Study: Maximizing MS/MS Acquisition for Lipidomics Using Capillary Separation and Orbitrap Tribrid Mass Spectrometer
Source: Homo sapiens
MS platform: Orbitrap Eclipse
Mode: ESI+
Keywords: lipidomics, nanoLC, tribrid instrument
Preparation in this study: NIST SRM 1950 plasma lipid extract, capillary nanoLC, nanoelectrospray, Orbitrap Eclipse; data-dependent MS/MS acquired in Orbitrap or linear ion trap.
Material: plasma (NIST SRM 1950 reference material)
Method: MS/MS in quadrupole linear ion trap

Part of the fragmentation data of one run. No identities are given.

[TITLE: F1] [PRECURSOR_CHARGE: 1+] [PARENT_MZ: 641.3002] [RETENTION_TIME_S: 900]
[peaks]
	104.118; 698
	224.998; 916
	243.068; 1219
	281.122; 737
	299.192; 2048
	300.172; 2068
	305.962; 2299
	356.190; 756
	379.088; 1891
	380.168; 1103
	456.093; 812
	511.127; 938
	512.168; 2549
	529.191; 1694
	530.125; 5801
	568.218; 1875
	585.226; 1271
	586.292; 10000

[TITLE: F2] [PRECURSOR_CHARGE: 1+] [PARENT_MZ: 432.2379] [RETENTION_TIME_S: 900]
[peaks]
	56.989; 804
	71.058; 1572
	82.971; 503
	85.115; 1295
	91.110; 471
	99.025; 1272
	119.082; 10000
	120.044; 3862
	123.101; 1377
	129.034; 593
	135.090; 3000
	136.073; 1252
	141.068; 1046
	149.028; 1699
	215.078; 507
	377.097; 3992
	398.416; 497
	415.296; 545

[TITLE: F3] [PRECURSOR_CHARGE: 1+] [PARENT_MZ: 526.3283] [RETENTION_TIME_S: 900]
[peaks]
	61.993; 1827
	67.076; 536
	79.080; 498
	81.072; 555
	91.052; 541
	93.077; 667
	95.119; 531
	107.065; 483
	119.110; 613
	121.074; 543
	131.101; 641
	133.146; 749
	145.132; 492
	173.073; 598
	181.030; 465
	227.197; 2556
	354.307; 1248
	385.283; 10000

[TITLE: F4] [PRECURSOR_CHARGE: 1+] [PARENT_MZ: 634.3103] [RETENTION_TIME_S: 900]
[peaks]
	89.126; 9126
	121.148; 1649
	133.150; 10000
	147.105; 1008
	149.181; 616
	163.152; 570
	165.104; 2299
	175.143; 740
	177.171; 3450
	191.155; 695
	209.170; 1105
	221.211; 665
	247.280; 4072
	273.290; 804
	291.251; 8638
	335.290; 1450
	491.312; 1138
	617.445; 2360

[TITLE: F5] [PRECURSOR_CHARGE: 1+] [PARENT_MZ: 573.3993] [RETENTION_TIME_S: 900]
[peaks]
	71.046; 585
	85.098; 367
	86.123; 321
	87.018; 341
	88.998; 1847
	121.097; 460
	133.104; 1351
	147.085; 191
	149.061; 129
	163.001; 146
	165.080; 461
	177.074; 328
	184.077; 10000
	185.016; 2175
	209.122; 200
	247.206; 867
	291.273; 1071

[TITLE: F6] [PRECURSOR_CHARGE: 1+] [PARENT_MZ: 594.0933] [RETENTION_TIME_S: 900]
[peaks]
	64.883; 323
	86.034; 3306
	98.105; 1740
	103.025; 746
	116.103; 816
	118.954; 350
	132.984; 294
	146.978; 8398
	184.125; 814
	203.119; 298
	269.114; 263
	389.384; 1062
	411.141; 5278
	411.451; 4097
	489.194; 3481
	526.357; 623
	535.222; 10000
	576.007; 341

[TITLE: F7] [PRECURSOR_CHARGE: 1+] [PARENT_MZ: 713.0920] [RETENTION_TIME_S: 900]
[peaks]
	99.043; 1477
	115.045; 1914
	163.993; 10000
	201.008; 544
	216.129; 3042
	261.270; 636
	298.373; 1061
	328.363; 959
	392.353; 540
	400.726; 645
	411.174; 597
	424.019; 773
	439.763; 800
	462.331; 554
	506.566; 698
	512.136; 537
	570.399; 651
	572.034; 4321

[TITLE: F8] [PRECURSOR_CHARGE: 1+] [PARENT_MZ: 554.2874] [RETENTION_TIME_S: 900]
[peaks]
	66.986; 396
	86.956; 1321
	89.074; 445
	90.948; 389
	102.926; 422
	105.049; 598
	119.021; 2856
	121.137; 414
	131.008; 742
	133.088; 1239
	157.005; 440
	184.048; 417
	226.070; 394
	413.067; 590
	413.441; 964
	414.360; 10000
	431.223; 359
	537.373; 490

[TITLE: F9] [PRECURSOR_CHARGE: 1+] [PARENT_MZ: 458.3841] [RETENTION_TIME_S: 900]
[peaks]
	71.038; 1637
	88.979; 3215
	109.122; 1339
	121.069; 2896
	127.167; 5737
	133.127; 3840
	147.003; 1343
	153.066; 1212
	165.092; 3655
	181.173; 2249
	184.070; 6270
	185.082; 1625
	199.088; 2339
	203.110; 2842
	209.009; 1399
	291.284; 2018
	315.194; 10000
	441.295; 2283

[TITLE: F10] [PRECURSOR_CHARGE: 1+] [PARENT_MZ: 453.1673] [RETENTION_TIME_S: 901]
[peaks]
	83.073; 1733
	104.056; 1709
	105.032; 983
	120.994; 692
	122.963; 880
	154.953; 699
	184.032; 3230
	184.905; 1795
	199.160; 798
	209.111; 979
	209.987; 682
	227.050; 1055
	257.001; 1093
	311.240; 2261
	312.293; 10000
	337.221; 656
	417.390; 1234
	435.313; 4175

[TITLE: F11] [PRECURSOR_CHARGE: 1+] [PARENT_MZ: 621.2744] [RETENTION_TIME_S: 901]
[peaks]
	83.079; 194
	147.065; 176
	238.968; 151
	253.079; 145
	254.985; 102
	295.097; 103
	313.079; 153
	369.224; 162
	377.136; 742
	433.099; 790
	453.165; 190
	509.231; 2335
	564.753; 145
	565.277; 10000

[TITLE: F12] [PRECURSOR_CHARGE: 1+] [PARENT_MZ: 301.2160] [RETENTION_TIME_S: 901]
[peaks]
	56.999; 1295
	68.915; 1177
	83.014; 1201
	95.119; 1884
	99.042; 1296
	109.080; 2539
	113.048; 950
	123.129; 1027
	131.026; 1306
	133.070; 4941
	147.154; 1600
	159.042; 1396
	173.120; 5005
	213.170; 991
	241.997; 1382
	255.236; 2136
	283.180; 2717
	301.213; 10000

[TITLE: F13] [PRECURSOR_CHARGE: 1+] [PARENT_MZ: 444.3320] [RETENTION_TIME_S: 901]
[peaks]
	57.019; 645
	71.035; 1106
	81.097; 108
	89.054; 126
	97.024; 131
	121.120; 507
	133.118; 135
	139.094; 1406
	148.980; 127
	157.042; 116
	167.070; 175
	185.117; 2715
	203.134; 10000
	203.821; 313
	239.021; 106
	240.050; 121
	315.169; 418

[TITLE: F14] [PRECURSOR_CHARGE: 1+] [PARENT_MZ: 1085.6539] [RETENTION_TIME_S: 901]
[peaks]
	86.060; 659
	104.045; 3630
	146.880; 1356
	373.285; 871
	439.150; 1107
	483.112; 3538
	483.521; 2024
	500.424; 697
	502.335; 642
	507.307; 10000
	542.238; 2487
	566.390; 2720
	644.153; 627
	669.242; 868
	847.185; 661
	984.314; 779
	1031.406; 773
	1067.299; 1028

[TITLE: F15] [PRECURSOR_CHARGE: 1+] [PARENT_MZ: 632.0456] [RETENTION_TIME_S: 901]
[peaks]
	83.083; 6938
	85.972; 1196
	87.988; 1918
	109.993; 1826
	111.049; 6855
	116.924; 1322
	142.082; 10000
	183.962; 1888
	323.164; 1412
	379.131; 3496
	385.061; 2091
	391.235; 1152
	408.120; 1483
	509.107; 1926
	525.871; 1101
	571.871; 7227
	600.337; 1971
	614.319; 1791

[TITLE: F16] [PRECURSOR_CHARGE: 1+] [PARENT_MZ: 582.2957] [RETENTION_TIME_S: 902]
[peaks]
	61.913; 1318
	86.056; 829
	102.037; 1536
	104.070; 10000
	104.973; 4036
	105.919; 1328
	123.105; 1499
	184.081; 2576
	216.006; 2220
	230.233; 792
	284.139; 835
	325.707; 925
	334.718; 1326
	476.243; 1713
	523.228; 1633
	524.253; 7690
	565.392; 974
	566.189; 1226

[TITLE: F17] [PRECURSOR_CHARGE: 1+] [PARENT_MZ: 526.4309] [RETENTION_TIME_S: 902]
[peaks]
	61.997; 1796
	67.077; 547
	79.089; 506
	81.092; 570
	86.083; 734
	91.116; 549
	93.040; 799
	95.089; 592
	105.114; 597
	119.138; 659
	121.114; 536
	131.085; 588
	133.140; 872
	145.150; 555
	173.072; 515
	227.216; 2864
	354.370; 1401
	385.311; 10000

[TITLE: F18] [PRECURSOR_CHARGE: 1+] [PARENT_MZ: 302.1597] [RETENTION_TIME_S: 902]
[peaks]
	54.958; 1141
	56.955; 981
	59.965; 704
	67.043; 459
	69.013; 509
	80.959; 894
	95.008; 768
	99.053; 10000
	102.088; 2578
	109.071; 539
	123.155; 1617
	133.068; 818
	141.180; 573
	202.173; 706
	213.127; 1901
	240.225; 1768
	256.074; 490
	284.274; 2412

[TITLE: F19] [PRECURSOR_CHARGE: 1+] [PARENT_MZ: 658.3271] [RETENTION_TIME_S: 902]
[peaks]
	71.025; 4321
	86.065; 3052
	89.041; 10000
	104.120; 1844
	117.048; 2695
	133.130; 9438
	134.067; 2576
	139.184; 2258
	177.057; 2781
	201.013; 2834
	203.028; 3003
	262.036; 2430
	299.156; 1975
	401.312; 3403
	568.744; 2205
	586.193; 2032
	599.268; 1959
	642.339; 3403

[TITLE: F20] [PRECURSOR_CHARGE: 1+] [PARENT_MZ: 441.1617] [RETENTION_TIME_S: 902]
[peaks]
	71.025; 1093
	89.118; 2623
	99.076; 10000
	102.091; 920
	109.131; 728
	119.078; 1415
	120.999; 1330
	133.112; 2217
	165.057; 1007
	181.094; 1209
	184.084; 807
	184.955; 1064
	291.186; 725
	315.025; 650
	315.374; 551
	341.309; 605
	352.151; 4057
	381.330; 1342

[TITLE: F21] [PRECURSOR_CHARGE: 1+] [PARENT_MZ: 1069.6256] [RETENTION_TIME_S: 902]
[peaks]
	184.049; 8164
	258.095; 630
	275.020; 885
	343.048; 754
	360.942; 1092
	462.993; 832
	474.986; 1066
	488.974; 653
	526.236; 2561
	526.586; 643
	544.357; 10000
	556.800; 1018
	640.584; 692
	665.198; 614
	687.167; 748
	721.273; 592
	828.247; 882
	833.014; 608

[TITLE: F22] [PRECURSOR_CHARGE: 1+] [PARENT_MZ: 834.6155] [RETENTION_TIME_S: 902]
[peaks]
	70.977; 3240
	72.919; 2185
	85.051; 3774
	87.043; 4080
	117.080; 4504
	133.089; 10000
	166.087; 2179
	177.039; 2422
	184.068; 4653
	215.829; 1205
	221.120; 2251
	298.906; 1832
	309.244; 1328
	354.941; 2930
	355.329; 1550
	411.169; 1213
	418.247; 1481
	485.039; 1337

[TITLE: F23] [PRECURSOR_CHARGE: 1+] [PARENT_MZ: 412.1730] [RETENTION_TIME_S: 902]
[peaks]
	56.908; 273
	58.896; 171
	59.999; 226
	70.990; 195
	85.044; 384
	86.069; 554
	88.971; 203
	104.068; 4316
	123.063; 206
	124.978; 280
	132.992; 261
	183.987; 10000
	229.227; 187
	271.043; 391
	306.189; 193
	312.111; 462
	376.210; 178
	394.209; 527

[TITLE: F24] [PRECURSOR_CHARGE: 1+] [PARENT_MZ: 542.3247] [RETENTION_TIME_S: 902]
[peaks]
	56.938; 103
	71.047; 184
	85.118; 158
	86.066; 1530
	89.113; 596
	133.090; 564
	146.972; 5195
	177.122; 186
	184.039; 470
	337.334; 3669
	359.225; 854
	371.245; 103
	483.277; 10000

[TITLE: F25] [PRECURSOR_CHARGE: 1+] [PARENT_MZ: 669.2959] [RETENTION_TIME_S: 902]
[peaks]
	83.012; 254
	119.046; 588
	120.083; 251
	147.023; 487
	238.981; 250
	253.041; 151
	313.091; 229
	369.264; 356
	377.108; 1174
	407.095; 527
	433.203; 865
	453.040; 160
	509.253; 2478
	539.204; 909
	565.292; 10000
	595.276; 635
	621.349; 8975
	669.303; 241

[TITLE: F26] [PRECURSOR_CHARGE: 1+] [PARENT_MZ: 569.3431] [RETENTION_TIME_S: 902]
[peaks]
	59.976; 200
	86.043; 987
	87.069; 285
	88.968; 134
	125.105; 177
	133.011; 149
	147.032; 225
	148.954; 114
	184.049; 10000
	185.072; 2006
	202.085; 124
	386.145; 118
	386.464; 113
	402.303; 123
	509.271; 901
	510.265; 5374
	551.187; 848
	551.524; 848

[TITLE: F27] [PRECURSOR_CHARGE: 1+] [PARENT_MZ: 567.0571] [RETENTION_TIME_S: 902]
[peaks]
	59.942; 183
	86.062; 1215
	87.029; 139
	104.086; 10000
	105.082; 1366
	106.124; 274
	124.953; 149
	146.874; 425
	184.031; 9126
	258.071; 131
	363.129; 111
	385.268; 189
	465.177; 104
	508.273; 1599
	509.339; 8608
	550.333; 1259

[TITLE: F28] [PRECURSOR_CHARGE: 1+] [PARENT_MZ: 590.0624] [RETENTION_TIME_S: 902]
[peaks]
	69.083; 804
	89.096; 4290
	130.114; 10000
	131.080; 367
	133.107; 4441
	147.094; 430
	165.050; 1292
	175.092; 271
	177.147; 1543
	191.125; 265
	209.147; 718
	221.179; 302
	247.230; 1671
	273.164; 318
	291.270; 3997
	335.234; 619
	447.302; 1021
	573.486; 1470

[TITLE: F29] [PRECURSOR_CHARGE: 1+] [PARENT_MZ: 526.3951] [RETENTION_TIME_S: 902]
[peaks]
	62.016; 1890
	67.037; 511
	79.103; 533
	81.069; 611
	86.123; 811
	91.112; 562
	93.111; 772
	95.107; 621
	105.132; 510
	119.096; 632
	131.100; 615
	133.110; 834
	173.038; 607
	181.019; 558
	227.219; 2568
	354.370; 1272
	385.324; 10000
	508.253; 506

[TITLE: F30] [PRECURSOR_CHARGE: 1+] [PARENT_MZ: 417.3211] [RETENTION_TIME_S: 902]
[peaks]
	56.995; 384
	80.993; 409
	83.083; 461
	96.987; 486
	109.069; 397
	111.119; 336
	117.040; 2566
	119.086; 2437
	120.095; 1261
	121.121; 919
	123.133; 395
	135.074; 541
	247.233; 353
	265.272; 1130
	339.294; 1965
	361.111; 311
	381.316; 10000
	399.267; 452

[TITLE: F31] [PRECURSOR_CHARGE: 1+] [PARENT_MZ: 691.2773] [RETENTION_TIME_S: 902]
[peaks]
	228.017; 191
	276.002; 109
	307.079; 125
	346.270; 105
	363.387; 133
	409.161; 143
	439.150; 384
	443.043; 525
	453.094; 790
	457.164; 119
	471.122; 1083
	587.205; 314
	601.249; 375
	629.352; 216
	643.281; 4988
	644.256; 10000
	645.285; 699
	661.228; 1248

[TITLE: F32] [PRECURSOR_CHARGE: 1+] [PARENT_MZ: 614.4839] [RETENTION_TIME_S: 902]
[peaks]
	71.105; 3132
	85.060; 2161
	86.950; 1082
	89.006; 9194
	111.136; 518
	117.008; 1069
	133.033; 10000
	175.042; 553
	177.149; 3394
	183.966; 1035
	221.076; 1702
	227.153; 3657
	283.152; 511
	315.190; 654
	327.315; 682
	371.143; 751
	555.286; 875
	597.462; 1808

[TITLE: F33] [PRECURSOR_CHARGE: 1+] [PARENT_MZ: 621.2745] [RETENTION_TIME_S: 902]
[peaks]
	82.085; 334
	83.072; 132
	100.051; 1619
	144.075; 139
	184.018; 215
	240.035; 133
	377.085; 512
	378.148; 334
	433.200; 349
	434.115; 461
	454.067; 180
	509.178; 650
	510.193; 1879
	560.081; 163
	565.225; 1338
	565.761; 150
	566.252; 10000
	604.312; 131

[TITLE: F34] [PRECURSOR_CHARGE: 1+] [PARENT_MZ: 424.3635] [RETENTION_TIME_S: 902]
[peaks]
	56.993; 3425
	60.046; 2181
	68.996; 758
	71.069; 1525
	83.028; 784
	85.075; 10000
	88.983; 5853
	97.104; 802
	99.086; 3025
	101.988; 1294
	104.030; 1070
	133.067; 6429
	177.063; 1433
	184.120; 2397
	195.104; 1631
	239.119; 6170
	406.357; 1072
	407.373; 2001

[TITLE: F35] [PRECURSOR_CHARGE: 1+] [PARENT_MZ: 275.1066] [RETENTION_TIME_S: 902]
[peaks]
	56.945; 1643
	81.072; 1034
	85.094; 1036
	95.059; 1729
	105.008; 10000
	107.093; 1231
	109.098; 2250
	123.044; 1604
	133.044; 1258
	135.043; 1094
	147.180; 1252
	149.084; 2170
	159.188; 1135
	161.159; 1222
	163.070; 974
	197.037; 4917
	201.127; 3115
	257.177; 6430

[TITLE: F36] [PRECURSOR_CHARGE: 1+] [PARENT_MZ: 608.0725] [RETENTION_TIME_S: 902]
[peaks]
	71.037; 551
	85.987; 1060
	87.007; 10000
	88.070; 3640
	103.951; 446
	112.917; 436
	113.890; 464
	129.999; 1838
	130.937; 1887
	131.943; 1316
	184.004; 1088
	224.947; 421
	239.150; 800
	535.211; 432
	547.928; 791
	548.285; 395
	592.005; 918
	592.328; 956

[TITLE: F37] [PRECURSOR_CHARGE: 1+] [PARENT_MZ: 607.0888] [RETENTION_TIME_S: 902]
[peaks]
	69.073; 457
	84.019; 231
	86.023; 103
	112.025; 1155
	130.077; 10000
	590.005; 2922

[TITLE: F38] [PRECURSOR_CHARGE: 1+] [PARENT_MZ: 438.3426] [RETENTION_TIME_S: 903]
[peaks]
	56.953; 859
	71.003; 682
	85.036; 769
	87.064; 634
	89.077; 1015
	102.079; 839
	102.924; 755
	104.121; 2795
	123.059; 550
	125.133; 751
	184.091; 8274
	227.240; 9757
	235.132; 627
	281.254; 1613
	298.289; 2170
	338.306; 10000
	338.832; 708
	421.335; 631

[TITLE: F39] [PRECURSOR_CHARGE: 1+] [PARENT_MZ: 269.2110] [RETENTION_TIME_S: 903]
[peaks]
	54.933; 3147
	57.024; 1311
	69.019; 1263
	71.058; 595
	81.031; 984
	83.112; 1199
	85.115; 668
	95.068; 1184
	97.043; 703
	99.069; 10000
	109.074; 1021
	111.044; 598
	121.106; 610
	123.064; 559
	135.104; 450
	171.090; 473
	213.082; 1050
	227.218; 484

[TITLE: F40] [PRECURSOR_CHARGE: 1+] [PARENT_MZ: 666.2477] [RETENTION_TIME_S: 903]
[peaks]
	85.965; 3492
	104.107; 10000
	126.085; 1669
	184.120; 3025
	225.929; 5906
	263.029; 1218
	289.000; 4707
	289.858; 2028
	345.993; 6718
	445.318; 1749
	505.254; 1518
	526.381; 5983
	527.005; 4066
	566.368; 1474
	631.070; 1320
	648.270; 8061
	648.655; 1920
	649.142; 1551

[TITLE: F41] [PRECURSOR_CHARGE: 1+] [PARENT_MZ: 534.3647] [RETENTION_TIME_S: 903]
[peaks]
	86.051; 912
	104.041; 4934
	117.003; 911
	119.061; 873
	120.076; 409
	133.051; 663
	159.055; 875
	183.966; 762
	221.103; 573
	225.130; 515
	239.038; 618
	245.149; 390
	263.268; 463
	379.081; 369
	379.414; 555
	397.370; 1003
	457.355; 405
	475.268; 10000

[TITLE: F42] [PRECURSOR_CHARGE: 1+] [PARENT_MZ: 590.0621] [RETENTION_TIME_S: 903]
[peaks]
	71.081; 2371
	87.039; 1307
	89.046; 9468
	90.062; 1449
	112.060; 2158
	121.043; 1682
	130.080; 10000
	131.056; 5439
	133.101; 9209
	134.052; 2260
	165.128; 2007
	177.121; 2842
	247.160; 2002
	248.266; 2213
	291.263; 4038
	292.197; 5977
	448.312; 1912
	574.438; 3745

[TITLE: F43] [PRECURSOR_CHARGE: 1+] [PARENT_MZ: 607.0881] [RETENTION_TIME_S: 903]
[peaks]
	68.983; 490
	70.034; 223
	83.990; 226
	86.034; 1260
	87.023; 10000
	104.093; 663
	112.061; 2369
	113.069; 795
	130.008; 7842
	131.041; 4021
	184.061; 677
	369.161; 287
	546.906; 863
	547.283; 510
	552.195; 230
	578.300; 256
	590.171; 227
	591.102; 3755

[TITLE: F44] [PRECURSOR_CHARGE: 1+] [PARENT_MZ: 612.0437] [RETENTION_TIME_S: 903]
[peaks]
	91.122; 716
	104.094; 3521
	150.031; 1052
	222.989; 1591
	239.143; 957
	241.074; 845
	285.001; 719
	286.824; 1071
	299.067; 2352
	300.887; 982
	355.044; 7846
	355.860; 1042
	356.223; 1483
	357.136; 10000
	416.933; 723
	418.930; 695
	512.052; 700
	541.258; 1176

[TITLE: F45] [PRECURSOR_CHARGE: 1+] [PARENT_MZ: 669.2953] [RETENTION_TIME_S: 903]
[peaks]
	119.108; 903
	147.183; 380
	377.098; 870
	377.961; 405
	433.114; 503
	434.104; 536
	510.138; 2336
	540.104; 508
	565.203; 2152
	566.211; 8286
	566.907; 376
	596.242; 712
	597.152; 371
	607.362; 928
	622.311; 10000
	635.321; 1290
	652.322; 400
	653.310; 832

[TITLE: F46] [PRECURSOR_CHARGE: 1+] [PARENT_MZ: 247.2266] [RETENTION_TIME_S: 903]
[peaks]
	44.921; 9614
	54.937; 3831
	57.010; 10000
	68.955; 4070
	70.985; 5625
	80.999; 4144
	85.059; 5386
	89.024; 4479
	93.051; 4178
	107.074; 6235
	109.126; 5779
	121.144; 7099
	123.090; 3239
	135.115; 9352
	149.088; 3922
	163.067; 3549
	177.093; 6227
	229.162; 7743

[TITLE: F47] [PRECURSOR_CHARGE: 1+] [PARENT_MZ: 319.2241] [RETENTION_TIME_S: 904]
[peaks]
	56.971; 6264
	69.046; 3487
	71.100; 3936
	81.042; 4529
	91.037; 5688
	93.035; 3186
	95.080; 9022
	98.971; 10000
	107.118; 3226
	109.084; 8856
	119.012; 3018
	121.015; 7813
	123.064; 4862
	135.043; 2922
	149.039; 3780
	217.114; 3070
	273.260; 2992
	301.044; 5471

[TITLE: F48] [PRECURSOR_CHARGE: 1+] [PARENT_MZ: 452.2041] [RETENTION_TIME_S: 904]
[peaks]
	62.067; 914
	85.077; 232
	86.098; 377
	89.034; 289
	98.998; 181
	102.097; 362
	104.067; 3015
	110.962; 167
	123.103; 237
	149.194; 179
	154.978; 523
	184.078; 4219
	237.172; 353
	280.274; 823
	311.251; 10000
	391.107; 175
	393.106; 171
	434.200; 673

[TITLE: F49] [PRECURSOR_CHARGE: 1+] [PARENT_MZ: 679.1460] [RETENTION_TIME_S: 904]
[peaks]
	71.031; 2300
	85.112; 1676
	87.028; 2030
	89.069; 10000
	90.053; 1602
	121.095; 1204
	133.080; 9043
	134.117; 1979
	140.106; 5278
	147.088; 768
	165.048; 1140
	166.022; 1833
	177.118; 2668
	247.195; 2406
	248.198; 1871
	291.216; 3892
	292.202; 4900
	662.514; 1710

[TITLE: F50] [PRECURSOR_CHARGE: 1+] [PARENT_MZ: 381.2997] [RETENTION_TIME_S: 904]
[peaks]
	57.047; 4102
	67.011; 3242
	68.952; 5332
	70.999; 4983
	81.098; 5498
	83.035; 4558
	89.029; 2900
	95.133; 8066
	97.099; 4211
	119.121; 10000
	121.043; 6772
	123.076; 3489
	134.978; 2771
	165.150; 3782
	197.064; 5762
	213.057; 2617
	327.090; 5161
	365.304; 7725

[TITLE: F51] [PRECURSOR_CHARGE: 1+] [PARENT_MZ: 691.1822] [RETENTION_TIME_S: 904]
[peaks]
	85.076; 210
	102.080; 10000
	104.035; 209
	170.189; 301
	184.017; 243
	187.056; 185
	349.141; 194
	357.121; 202
	443.218; 472
	453.112; 469
	461.865; 198
	471.142; 414
	511.096; 221
	642.967; 214
	643.330; 3306
	644.330; 5601
	645.369; 255
	661.256; 285

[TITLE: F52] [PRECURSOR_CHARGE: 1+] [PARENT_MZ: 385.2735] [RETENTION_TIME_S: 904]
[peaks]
	66.979; 1087
	73.000; 1239
	79.067; 981
	81.034; 967
	91.070; 2512
	93.001; 781
	95.126; 1025
	99.004; 1344
	105.073; 747
	119.124; 950
	148.975; 1593
	166.995; 1438
	221.093; 3794
	225.057; 10000
	227.022; 1423
	239.033; 4944
	295.136; 1399
	299.006; 2283

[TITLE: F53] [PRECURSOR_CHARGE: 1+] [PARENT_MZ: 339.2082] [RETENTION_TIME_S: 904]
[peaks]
	54.936; 1801
	56.959; 3477
	66.976; 1047
	69.041; 4261
	70.995; 968
	81.018; 2235
	83.065; 3087
	95.101; 3069
	97.070; 2797
	107.075; 944
	109.104; 2100
	121.072; 2091
	123.086; 1285
	135.107; 1604
	149.154; 1287
	227.045; 2086
	283.094; 10000
	321.325; 1607

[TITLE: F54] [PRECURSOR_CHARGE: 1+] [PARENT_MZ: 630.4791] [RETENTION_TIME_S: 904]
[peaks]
	85.102; 2969
	87.120; 2955
	89.058; 10000
	102.063; 4862
	104.043; 3004
	113.107; 1797
	119.157; 2996
	123.088; 2290
	176.907; 2344
	243.097; 3625
	287.819; 1975
	288.139; 2259
	291.927; 1701
	488.248; 4782
	521.934; 1588
	530.224; 1665
	584.195; 1968
	613.359; 1850

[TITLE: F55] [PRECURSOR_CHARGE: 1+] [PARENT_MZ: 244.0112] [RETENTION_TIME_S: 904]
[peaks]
	54.931; 9331
	56.992; 978
	68.997; 646
	72.940; 2810
	81.068; 754
	83.063; 10000
	84.919; 1210
	102.104; 714
	109.069; 491
	112.093; 793
	131.981; 519
	141.113; 568
	143.995; 547
	160.102; 2189
	170.016; 500
	187.982; 1181
	216.014; 1428
	226.049; 856

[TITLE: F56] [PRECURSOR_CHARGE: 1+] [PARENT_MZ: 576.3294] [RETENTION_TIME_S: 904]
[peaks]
	70.967; 872
	86.010; 790
	87.006; 1659
	89.047; 1288
	102.024; 685
	104.078; 8179
	120.994; 638
	131.096; 1004
	133.131; 1416
	159.014; 4358
	165.071; 668
	184.108; 10000
	202.154; 1026
	285.194; 572
	379.274; 2053
	435.262; 1692
	533.214; 880
	558.336; 2281

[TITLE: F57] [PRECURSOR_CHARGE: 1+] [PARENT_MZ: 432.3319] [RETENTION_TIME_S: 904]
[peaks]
	56.933; 154
	68.983; 498
	81.060; 174
	83.046; 228
	107.094; 386
	111.099; 397
	117.052; 399
	119.049; 10000
	129.072; 464
	133.037; 306
	135.050; 3865
	147.071; 438
	281.073; 444
	299.250; 274
	355.274; 367
	397.347; 1149
	415.098; 193
	415.494; 157

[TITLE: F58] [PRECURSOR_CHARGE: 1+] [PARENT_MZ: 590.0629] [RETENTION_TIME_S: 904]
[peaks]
	71.002; 5903
	89.024; 4148
	104.110; 845
	114.077; 10000
	130.089; 1011
	131.034; 1196
	131.995; 900
	133.032; 3057
	134.091; 1216
	165.042; 996
	177.076; 1132
	184.033; 1186
	248.195; 839
	291.263; 1561
	292.264; 1908
	293.257; 1371
	490.061; 1798
	575.464; 2104

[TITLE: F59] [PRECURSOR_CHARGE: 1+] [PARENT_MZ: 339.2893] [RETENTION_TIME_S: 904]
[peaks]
	54.984; 2243
	56.983; 4807
	67.013; 2245
	69.010; 5076
	71.011; 1912
	81.066; 3799
	83.053; 4541
	95.073; 4327
	109.066; 2897
	111.075; 1876
	121.069; 2507
	123.127; 1204
	135.104; 2038
	149.127; 1445
	227.075; 1918
	265.212; 1227
	283.182; 10000
	321.161; 1859

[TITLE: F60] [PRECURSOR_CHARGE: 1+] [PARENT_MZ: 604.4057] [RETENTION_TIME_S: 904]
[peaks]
	71.058; 1836
	85.010; 1404
	86.982; 1887
	103.034; 10000
	104.022; 1730
	121.041; 2355
	131.143; 1176
	133.000; 2803
	135.014; 1149
	147.019; 2433
	165.054; 2012
	177.106; 1188
	184.058; 4363
	191.059; 1357
	235.122; 1969
	247.250; 3652
	291.246; 6318
	569.308; 1620

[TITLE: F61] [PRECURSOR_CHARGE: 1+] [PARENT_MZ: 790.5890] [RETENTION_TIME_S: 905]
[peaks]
	71.018; 2264
	73.072; 1036
	83.084; 766
	85.082; 3208
	87.044; 1501
	89.005; 9897
	117.046; 1583
	133.102; 10000
	175.153; 731
	177.092; 3425
	184.162; 2332
	309.062; 621
	502.282; 784
	591.369; 695
	669.108; 886
	772.408; 581
	772.721; 556
	773.703; 1135

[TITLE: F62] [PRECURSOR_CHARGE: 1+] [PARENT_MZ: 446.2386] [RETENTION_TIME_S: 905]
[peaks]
	73.018; 2761
	91.029; 2271
	99.108; 10000
	119.152; 2291
	123.096; 950
	135.102; 968
	149.016; 1549
	166.881; 1978
	167.939; 1362
	184.125; 1163
	185.048; 1271
	202.090; 1121
	203.110; 2085
	204.027; 2910
	204.963; 986
	342.027; 1470
	358.932; 2612
	359.895; 8828

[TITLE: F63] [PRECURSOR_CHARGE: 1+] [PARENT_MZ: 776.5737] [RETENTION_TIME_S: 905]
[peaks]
	85.009; 763
	87.001; 897
	88.970; 10000
	111.033; 573
	131.152; 792
	133.087; 8730
	176.945; 1267
	183.962; 1137
	221.126; 1390
	225.984; 823
	239.035; 620
	302.177; 565
	371.173; 989
	394.689; 668
	507.067; 656
	587.039; 673
	593.396; 709
	595.453; 589

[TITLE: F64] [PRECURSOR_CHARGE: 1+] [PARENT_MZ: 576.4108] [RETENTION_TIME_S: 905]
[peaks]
	71.029; 669
	86.089; 1343
	87.010; 1560
	102.088; 816
	104.105; 7388
	121.046; 748
	123.023; 623
	131.076; 694
	133.073; 1105
	158.983; 2050
	165.116; 904
	184.003; 10000
	184.982; 692
	202.092; 728
	263.195; 763
	379.330; 931
	435.108; 708
	558.332; 1400

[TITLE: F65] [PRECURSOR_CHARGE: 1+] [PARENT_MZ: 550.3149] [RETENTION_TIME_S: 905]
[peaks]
	73.056; 625
	104.123; 967
	119.089; 3435
	149.068; 1951
	166.952; 1672
	184.057; 2124
	185.003; 981
	186.022; 579
	221.026; 6807
	225.073; 4834
	227.049; 641
	237.173; 860
	239.039; 10000
	295.095; 3342
	299.116; 3203
	313.073; 1344
	369.028; 3589
	491.297; 1652

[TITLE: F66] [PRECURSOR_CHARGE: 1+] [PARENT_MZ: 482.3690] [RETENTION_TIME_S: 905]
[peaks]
	56.983; 185
	60.028; 113
	70.998; 179
	86.072; 427
	89.086; 437
	103.076; 111
	104.095; 4336
	125.027; 112
	133.037; 439
	177.215; 125
	184.034; 10000
	227.187; 2905
	258.141; 188
	283.134; 208
	299.184; 175
	464.354; 1124
	465.158; 115

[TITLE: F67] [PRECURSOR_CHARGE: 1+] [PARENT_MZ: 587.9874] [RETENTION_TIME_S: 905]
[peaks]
	86.013; 1118
	103.999; 5225
	122.981; 778
	183.998; 10000
	245.866; 1207
	264.033; 3618
	302.148; 989
	348.967; 1091
	355.333; 1104
	355.825; 934
	397.910; 900
	424.518; 947
	449.361; 782
	485.196; 9038
	516.629; 982
	532.156; 1205
	544.260; 771
	568.370; 1432

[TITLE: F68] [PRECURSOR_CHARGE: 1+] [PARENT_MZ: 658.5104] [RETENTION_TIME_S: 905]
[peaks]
	71.014; 4543
	86.073; 1627
	88.968; 10000
	133.090; 8599
	134.066; 1383
	177.074; 3469
	178.188; 2195
	184.024; 2329
	201.176; 2230
	202.933; 1133
	221.100; 1151
	227.028; 1323
	313.317; 3083
	361.325; 1396
	556.149; 1175
	641.179; 1337
	641.578; 2062
	642.429; 1947

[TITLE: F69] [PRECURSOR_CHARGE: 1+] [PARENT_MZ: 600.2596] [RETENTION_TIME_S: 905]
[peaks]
	71.009; 3296
	83.059; 1626
	85.112; 4448
	86.996; 734
	89.029; 10000
	104.116; 5718
	131.113; 737
	133.071; 9351
	177.029; 3342
	184.048; 748
	199.195; 805
	221.149; 857
	327.287; 2030
	415.307; 2065
	417.108; 773
	483.252; 768
	541.270; 1192
	583.475; 892

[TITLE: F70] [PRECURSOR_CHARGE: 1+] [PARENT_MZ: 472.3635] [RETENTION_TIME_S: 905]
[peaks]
	85.021; 1460
	87.015; 2039
	89.014; 1440
	109.095; 2240
	121.119; 2661
	127.092; 10000
	133.039; 2869
	147.031; 1505
	149.116; 1580
	163.063; 2421
	165.086; 2974
	177.115; 1699
	181.095; 1737
	203.055; 1420
	247.267; 4436
	311.030; 1758
	329.198; 2620
	437.209; 4934

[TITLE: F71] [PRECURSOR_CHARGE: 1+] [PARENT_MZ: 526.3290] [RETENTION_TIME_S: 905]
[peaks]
	62.069; 2059
	66.950; 956
	71.031; 1709
	87.067; 1786
	89.086; 1375
	95.031; 914
	125.016; 1510
	133.047; 1295
	163.014; 1053
	181.067; 2720
	184.147; 2037
	227.281; 1328
	228.183; 1134
	355.279; 1273
	385.283; 1034
	386.275; 10000
	509.356; 1305
	510.370; 1265

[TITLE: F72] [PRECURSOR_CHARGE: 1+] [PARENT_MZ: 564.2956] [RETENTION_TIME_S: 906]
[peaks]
	60.929; 440
	61.957; 1135
	68.968; 117
	104.055; 2874
	110.868; 125
	119.075; 10000
	129.053; 497
	133.134; 1466
	135.998; 1005
	136.987; 171
	184.108; 335
	251.177; 115
	279.133; 1189
	413.119; 482
	505.243; 270
	546.199; 144
	547.257; 284

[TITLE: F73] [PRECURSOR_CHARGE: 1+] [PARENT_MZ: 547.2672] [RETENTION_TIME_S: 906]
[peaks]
	71.104; 2449
	89.101; 8804
	119.105; 3208
	121.077; 2023
	133.106; 10000
	134.084; 2520
	165.074; 3020
	177.142; 2803
	184.049; 4006
	185.061; 2108
	186.108; 2502
	247.149; 1952
	248.193; 2634
	291.265; 3381
	292.253; 6348
	403.281; 1908
	404.245; 3755
	530.427; 5322

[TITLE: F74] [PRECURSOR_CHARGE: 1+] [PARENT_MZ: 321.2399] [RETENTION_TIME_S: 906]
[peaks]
	56.995; 10000
	71.094; 8677
	81.067; 1123
	82.957; 3118
	89.045; 2546
	99.038; 895
	102.105; 1003
	107.000; 1450
	109.080; 856
	114.973; 582
	123.084; 1213
	150.996; 1873
	243.242; 1114
	262.133; 665
	266.072; 1183
	269.130; 730
	287.227; 3152
	304.323; 625
